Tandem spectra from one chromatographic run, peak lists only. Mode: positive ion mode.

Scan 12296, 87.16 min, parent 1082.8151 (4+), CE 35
414.6464:13
415.5395:8
515.4127:9
682.6385:5
736.2572:5
785.7702:15
789.6396:7
851.0352:5
852.5876:10
860.3743:7
903.4374:7
907.6647:8
916.1405:13
917.1073:100
917.8818:20
938.1027:6
1020.9136:7
1034.6064:6
1179.6733:5
1199.3491:6
1214.0127:5
1228.0864:6
1238.4792:9
1246.5078:11
1247.1798:94
1248.1460:30
1271.2321:54
1298.0323:8
1304.6299:80
1312.9807:5
1333.4921:9
1334.1700:10
1435.2662:5
1518.4960:5
1675.5543:5
1891.7903:5

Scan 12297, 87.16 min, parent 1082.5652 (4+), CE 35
415.3655:6
551.2839:10
787.5575:9
789.5001:13
851.0214:19
866.5685:6
880.4783:7
903.0333:6
916.8645:35
917.5074:22
918.1289:14
976.4929:6
1010.1305:7
1064.3340:8
1116.4370:11
1117.1736:13
1207.5261:13
1246.7781:100
1247.8114:25
1250.2971:6
1270.3138:9
1271.1692:30
1304.2744:96
1313.9513:13
1333.3722:14
1334.2084:32
1334.8982:12
1342.4116:6
1377.5210:10
1380.5490:13
1427.1224:7
1458.5167:7
1587.7836:7
1676.0228:11
1965.1573:7
1976.4983:8

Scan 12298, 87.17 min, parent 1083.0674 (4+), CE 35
415.1497:23
515.2982:14
587.4706:6
786.7531:7
851.4556:25
852.4579:20
860.8717:5
916.4547:6
917.2506:100
918.1628:11
1028.6547:6
1040.7559:5
1117.5699:11
1223.2886:5
1238.6964:14
1241.6685:4
1246.9636:55
1247.6895:69
1248.4620:30
1255.8359:5
1271.4882:35
1289.0972:6
1304.8083:64
1305.4517:21
1313.4476:6
1314.0732:10
1333.8407:16
1334.4521:11
1377.4352:7
1833.9745:4

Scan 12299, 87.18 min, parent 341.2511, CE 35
247.2364:7
305.2966:4
323.3566:100

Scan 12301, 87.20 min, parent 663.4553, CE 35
495.4457:5
551.3771:45
607.3614:100

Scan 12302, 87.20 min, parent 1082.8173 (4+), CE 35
415.3232:13
514.5314:8
515.5237:8
735.5865:6
785.7090:7
794.3044:8
851.8551:8
852.4884:7
860.5670:4
868.3981:5
879.4760:4
902.7523:6
916.1721:23
917.2435:83
918.1390:18
977.6282:5
990.9099:4
997.7393:6
1034.8582:9
1057.0198:6
1246.9438:85
1247.8276:71
1260.6398:9
1269.7482:5
1271.1873:48
1271.8777:11
1295.5677:6
1296.8594:5
1304.5653:100
1305.3621:8
1313.2024:6
1314.0192:8
1333.6796:10
1334.2838:8
1415.4794:5
1514.9760:5

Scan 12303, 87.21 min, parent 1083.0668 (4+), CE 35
414.1618:7
415.3885:20
515.2780:10
789.6945:6
852.0109:16
908.4009:6
917.2311:100
918.0791:18
1222.9075:5
1227.5251:9
1246.9929:46
1247.8612:62
1249.0651:5
1260.7622:5
1271.4172:25
1299.2581:4
1303.9424:7
1304.6423:67
1305.4658:12
1314.3068:5
1334.0916:20
1377.3077:11
1516.0493:7
1551.6840:8
1907.5544:5

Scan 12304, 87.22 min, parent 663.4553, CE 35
495.3355:4
551.3561:39
552.3290:34
607.4025:100
608.3882:87

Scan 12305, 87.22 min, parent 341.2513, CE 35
247.3024:5
305.2986:4
323.2668:100

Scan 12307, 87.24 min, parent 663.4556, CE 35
495.3251:6
551.3939:44
607.4100:100

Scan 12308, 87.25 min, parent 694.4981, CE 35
607.3314:5
663.3618:100

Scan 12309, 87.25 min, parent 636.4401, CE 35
199.0109:5
211.1052:10
221.0920:14
225.0323:15
233.2009:16
237.2785:5
247.2046:8
274.3129:7
279.0816:10
287.2403:5
312.1287:9
317.1940:6
325.1425:13
344.0725:5
361.3875:6
367.4415:7
411.4890:6
414.6797:6
450.4026:8
454.2639:5
465.6674:8
475.1126:5
476.6861:7
487.4115:12
490.3813:13
493.7011:13
508.3032:9
520.3958:5
538.5091:13
549.3148:22
599.8570:52
600.5944:100
604.2388:4
609.0738:5
617.7120:9
618.5375:61

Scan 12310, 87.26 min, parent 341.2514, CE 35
247.3011:4
323.2844:100

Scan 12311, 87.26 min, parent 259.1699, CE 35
78.9037:15
80.9567:6
82.9433:11
90.8954:9
92.9263:8
94.9187:6
105.0410:10
106.9527:100
109.0852:5
119.0130:14
121.0335:16
124.9444:8
128.9886:10
132.9913:18
135.0762:6
143.0093:11
146.9259:58
149.0627:12
151.0627:9
153.0615:30
157.0704:8
161.0972:37
163.0807:11
171.0886:7
173.1502:5
173.9853:98
175.0909:21
189.0778:13
203.1493:17
217.2320:4
231.1342:16
241.0764:10

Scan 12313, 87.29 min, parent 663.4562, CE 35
495.3914:4
551.4184:42
607.3305:100

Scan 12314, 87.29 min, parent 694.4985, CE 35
607.3294:5
663.3392:100

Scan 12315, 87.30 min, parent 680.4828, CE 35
270.8336:9
301.1841:40
317.0223:10
337.0808:10
354.0969:17
370.2524:15
391.4385:19
401.1917:10
402.9410:17
452.3987:9
458.7116:13
510.0522:19
518.3553:10
583.5510:10
597.8998:13
636.6230:10
645.3174:27
651.7240:30
657.2164:11
661.6943:59
662.5495:100
664.3632:11

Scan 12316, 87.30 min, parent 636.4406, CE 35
225.2123:30
227.0458:4
247.1998:5
261.2450:6
284.1452:4
287.1645:15
301.2881:4
312.2469:6
323.1351:9
331.1592:6
348.2284:4
353.1498:4
354.3195:4
365.8421:5
381.4154:6
387.2704:4
398.4391:5
415.2499:6
447.4877:6
450.1368:9
450.7688:5
490.4406:5
494.3281:8
520.6639:6
524.5572:10
526.1057:6
538.3035:9
556.3672:4
563.5028:5
582.4958:25
600.4374:100
603.9271:7
617.7986:18
618.5751:59

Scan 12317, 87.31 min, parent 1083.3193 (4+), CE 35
415.2496:19
515.3977:5
831.9486:5
851.1073:5
852.1876:12
852.9231:8
916.9640:13
917.6877:67
1180.3926:5
1207.0629:6
1227.6309:6
1238.7158:11
1247.5931:100
1248.4304:34
1261.7114:5
1271.6987:40
1272.4116:4
1303.9443:6
1305.0530:78
1328.4952:5
1334.4396:22
1551.8757:6
1767.9786:4
1833.9055:4

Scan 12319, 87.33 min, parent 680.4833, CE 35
225.0731:7
248.7284:10
286.2053:8
301.1689:8
313.1293:9
329.0884:12
333.4050:10
344.1910:8
385.1993:12
410.0955:10
473.4379:10
514.6008:9
524.2173:7
574.4719:7
601.3897:11
621.8500:11
634.3840:10
638.0687:11
656.7584:10
661.0042:7
662.4216:100
663.5107:17
664.3120:8

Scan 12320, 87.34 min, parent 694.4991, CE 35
607.3659:6
663.3889:100

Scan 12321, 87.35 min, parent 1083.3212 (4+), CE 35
415.3526:18
515.3295:11
659.4438:5
786.5234:7
851.5299:16
852.6008:5
860.4918:7
903.2881:5
904.1390:8
908.6316:4
915.9359:4
917.3004:100
918.1459:37
1011.3008:6
1117.3208:9
1180.9084:5
1227.5959:8
1238.6691:15
1246.6682:9
1247.5674:88
1248.2598:29
1248.8813:21
1269.5664:4
1271.5913:33
1272.4246:5
1304.3027:5
1305.0002:94
1305.7822:15
1313.4934:7
1314.4447:6
1334.3424:29
1377.8429:7
1383.6481:4
1979.9910:4

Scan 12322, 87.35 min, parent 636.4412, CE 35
197.1803:7
234.2147:16
239.0701:8
279.2789:9
284.2654:5
285.3457:6
293.2875:9
337.1323:9
350.0540:7
379.3036:5
381.4270:9
408.2040:11
419.2927:16
421.1827:5
433.0374:5
439.9721:6
469.2552:7
484.4380:6
490.2864:8
506.3623:6
508.2446:26
520.4257:20
538.8077:8
540.0616:12
548.3311:9
549.6306:9
590.4821:20
592.3915:8
593.8669:6
598.4054:10
600.0275:100
600.6909:85
605.3204:9
617.9954:52
618.6196:77
626.9584:16

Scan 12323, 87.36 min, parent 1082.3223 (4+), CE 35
515.5356:7
561.5054:9
658.6256:7
772.6722:8
793.2374:6
845.9854:7
849.7235:7
850.9825:15
916.5317:36
917.6157:11
941.4958:7
1005.2539:9
1010.1379:10
1015.0275:8
1030.5256:5
1033.9125:7
1037.5277:9
1038.2617:5
1067.1500:9
1117.0315:20
1123.9180:9
1208.8978:9
1238.1678:10
1246.6942:45
1254.0068:5
1259.5353:12
1260.1896:20
1270.5587:17
1272.7095:27
1304.1440:100
1305.8276:7
1516.1797:6
1589.8058:5
1704.4916:6
1794.2648:5
1856.5320:8

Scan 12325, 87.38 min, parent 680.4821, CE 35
293.3330:28
301.2673:68
346.1447:18
365.2983:13
421.0627:23
425.3065:9
429.3607:21
442.4849:12
463.1453:12
517.1620:18
533.6042:13
535.2415:14
538.3199:18
562.7347:21
575.6132:31
595.0806:15
606.4481:25
612.3718:24
653.0548:20
656.0346:16
661.7161:45
663.3334:100

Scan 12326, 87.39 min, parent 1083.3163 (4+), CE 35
415.3913:17
515.4335:6
659.5488:5
709.4872:4
729.4222:5
786.3323:12
851.2439:15
852.2787:48
852.9872:7
861.2449:6
908.7244:4
917.3085:100
918.0128:41
918.6818:15
919.6335:6
967.1150:10
1008.1517:5
1034.7859:6
1117.7347:15
1180.7338:6
1238.5533:8
1247.5134:94
1248.3148:63
1271.6191:45
1297.1423:6
1304.6680:33
1305.2899:63
1313.4843:8
1314.1586:8
1334.3593:5
1335.0311:5
1833.8811:7
1907.6202:5
1980.0348:4
1980.9470:4

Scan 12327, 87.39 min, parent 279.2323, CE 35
94.9588:28
107.0332:4
109.0778:23
121.0075:11
122.9505:25
133.0683:6
134.9891:5
137.0593:24
147.0148:7
149.0293:13
151.0775:20
159.1064:6
161.0964:12
163.0709:16
165.0579:16
167.0468:12
173.1382:19
177.1059:17
179.0523:20
181.1039:15
187.1472:12
191.1079:13
192.9788:8
195.1010:18
205.1213:8
209.1592:34
219.2122:10
221.1391:17
223.1574:24
233.2195:6
235.0533:13
237.1623:5
243.2830:67
251.2388:5
261.2450:100
263.0302:8

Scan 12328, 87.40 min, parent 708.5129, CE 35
607.3545:14
663.4599:100

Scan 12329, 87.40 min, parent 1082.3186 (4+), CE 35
414.4611:38
515.6523:16
685.3794:16
729.5965:24
793.5373:15
813.1464:13
828.8939:12
850.8933:28
858.8281:16
890.1001:12
912.7325:16
913.8040:13
916.3428:71
917.3424:100
979.3965:13
1015.6145:26
1016.8257:21
1048.5759:13
1063.2887:17
1068.4033:19
1187.8279:12
1226.4011:22
1227.0068:37
1246.1223:59
1247.2003:46
1260.1901:62
1271.1218:47
1288.4633:15
1303.9768:95
1313.3002:17
1334.9277:23
1391.2906:14
1436.9810:15
1663.4254:32
1674.3582:16
1678.9353:32

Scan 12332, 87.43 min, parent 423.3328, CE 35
173.0725:100
175.0628:23
221.1183:4
231.0407:16
233.1703:25
251.2444:5
261.0432:4
289.0648:5
317.2742:4
330.3562:4
344.3740:5
346.1989:5
365.3261:21
377.4456:6
387.4699:13
395.4331:4
400.0680:7
405.3299:48
406.3302:9

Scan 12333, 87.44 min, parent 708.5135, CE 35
607.4136:13
663.4528:100

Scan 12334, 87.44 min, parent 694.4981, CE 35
607.3657:5
608.4819:7
663.4350:100
664.4760:77

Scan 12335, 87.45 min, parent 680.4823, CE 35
286.3290:7
301.1437:100
549.2595:56
631.5860:6
662.4894:5
663.4565:18

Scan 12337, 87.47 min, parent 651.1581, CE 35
271.0815:100
433.1607:5
519.1366:67
565.1183:8

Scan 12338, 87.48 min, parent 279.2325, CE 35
80.9724:12
94.9811:30
97.0507:5
109.0064:17
121.0375:6
123.0638:26
133.0509:5
134.9595:10
137.0747:20
147.0589:10
149.0218:12
151.1548:23
159.1006:7
161.0938:7
163.0812:12
165.0708:16
167.0186:16
173.0641:18
177.1086:14
179.0612:14
181.0975:12
187.1801:13
191.1466:16
192.9905:8
195.1091:27
201.1906:5
205.1226:12
209.1482:30
219.2169:11
221.1573:12
223.1978:22
235.0819:9
237.2254:12
243.2159:55
261.2975:100
262.9323:6

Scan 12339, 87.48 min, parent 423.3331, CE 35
173.0443:100
174.9152:27
221.2593:4
230.8065:42
233.0923:13
249.1338:4
273.3050:6
277.1948:6
290.8355:7
299.3322:6
309.3705:4
332.3671:5
363.3629:8
365.0676:8
369.2236:6
377.4104:7
387.4646:10
394.8090:4
405.2893:58
406.0671:23
414.2784:7

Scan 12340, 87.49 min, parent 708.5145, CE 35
607.4484:17
663.3318:100

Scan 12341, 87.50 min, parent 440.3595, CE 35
354.0753:5
383.4267:6
384.3058:25
423.2527:100

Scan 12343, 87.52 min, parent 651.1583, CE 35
271.1749:100
433.1301:5
519.2039:69
565.1445:7

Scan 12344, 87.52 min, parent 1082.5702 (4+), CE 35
363.0750:5
414.2320:9
515.5028:18
587.4403:6
659.4456:8
786.2417:7
794.9485:8
852.0319:30
902.4624:12
909.2853:7
916.9187:100
917.7633:24
996.5088:7
999.3755:5
1105.4564:6
1237.4918:6
1238.4652:12
1246.3781:12
1247.2201:96
1248.3210:7
1250.0574:5
1266.3633:5
1271.2720:16
1303.6041:15
1304.4669:43
1312.6010:7
1333.2411:16
1334.7616:5
1336.6239:6
1377.6849:10
1384.0204:5
1490.7894:6
1560.5060:5
1775.3685:5
1833.6604:11
1980.1271:8

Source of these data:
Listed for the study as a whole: Petroselinum crispum, blank sample
Mass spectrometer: LTQ-FT (Thermo Fisher Scientific)
Sample: treatment: cultivation shelf grown, 15N labeled; tissue: shoot; organism: Petroselinum crispum
Study: LC-MS analysis of parsley
Accession: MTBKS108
